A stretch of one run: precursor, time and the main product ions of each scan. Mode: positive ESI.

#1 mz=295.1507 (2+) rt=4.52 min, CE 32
strong (>30%): 84.0445 86.0965 132.1021
medium (5-30%): 87.0555 101.0712 115.0504 129.0660 184.0722 197.1288 198.0877 201.0982 246.1162 255.1207 312.1304

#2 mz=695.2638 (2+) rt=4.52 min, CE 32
strong (>30%): 695.2631
medium (5-30%): 101.0712 110.0716 129.1022 141.0661 159.0765 187.0720 602.2342 642.7500 643.2542 677.2511 677.7579 686.2552 686.7572

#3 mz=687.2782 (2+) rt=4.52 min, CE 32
strong (>30%): 687.2805
medium (5-30%): 129.1023 536.7336 537.2348 594.2469 594.7427 678.2758 678.7740
weak (<5%): 141.0660 159.0768 216.0970 493.2199 585.2435 669.7626

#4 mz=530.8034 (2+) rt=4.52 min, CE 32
strong (>30%): 84.0809 86.0965 110.0715 129.1024 156.0769 201.1234 530.8027 682.3760
medium (5-30%): 105.0660 204.1349 216.0970 229.1181 525.2875 624.8597

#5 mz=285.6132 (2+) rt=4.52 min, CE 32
strong (>30%): 84.0447 86.0965 285.6137
medium (5-30%): 87.0555 101.0712 115.0507 129.0658 198.0897 201.0997 206.0686 246.1154 276.6098 312.1273 423.1662

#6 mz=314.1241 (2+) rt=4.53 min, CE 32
strong (>30%): 86.0964 235.0720 257.5820 314.1234
medium (5-30%): 170.5501 226.0669 234.5792 235.5727 248.5766 249.0700 258.0833 369.1221 484.1466 514.1563

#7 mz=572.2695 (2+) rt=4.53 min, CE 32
strong (>30%): 84.0445 101.0709 110.0714 129.1021 159.0766 216.0978 243.1339 354.1675 371.1933 554.2603 572.2717
medium (5-30%): 86.0964 141.0658 240.0921

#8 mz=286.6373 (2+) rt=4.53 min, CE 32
strong (>30%): 84.0445 86.0965 197.1289 246.1163
medium (5-30%): 69.0701 87.0553 115.0503 129.0663 132.1019 184.0718 201.0978 255.1205 283.1040 313.1153

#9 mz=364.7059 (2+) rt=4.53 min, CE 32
strong (>30%): 60.0447 84.0446 173.0921 287.1785 335.1763 364.7083 389.2000 445.7376 446.2432
medium (5-30%): 58.0654 70.0654 86.0600 102.0547 129.0660

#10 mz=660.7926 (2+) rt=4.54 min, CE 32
strong (>30%): 101.0710 110.0715 129.1026 141.0663 159.0759 186.1228 187.0722 214.1199 391.1496 651.3005
medium (5-30%): 106.0504 239.1523 240.1370 567.2712

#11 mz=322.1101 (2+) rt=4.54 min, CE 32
strong (>30%): 84.0445 86.0965 101.0709 214.0554 242.5659 256.5629 322.1106 354.0495
medium (5-30%): 132.1021 169.5311 243.0655 257.0629 313.5974 366.0501

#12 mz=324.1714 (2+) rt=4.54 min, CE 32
strong (>30%): 74.0601 84.0444 203.1029 304.1627 417.2457 546.2886
medium (5-30%): 56.0498 70.0652 86.0962 102.0552 140.0702 185.0913 231.0977 433.2008

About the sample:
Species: Homo sapiens
Mass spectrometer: Thermo Q Exactive HF-X Orbitrap
Birth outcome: Not-live birth
Material: seminal plasma
Clinical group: low semen quality
Run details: chromatography: Reversed phase; Acquity UPLC HSS T3 C18 (100 x 2.1mm, 1.8um); seminal quality: LSQ
Project: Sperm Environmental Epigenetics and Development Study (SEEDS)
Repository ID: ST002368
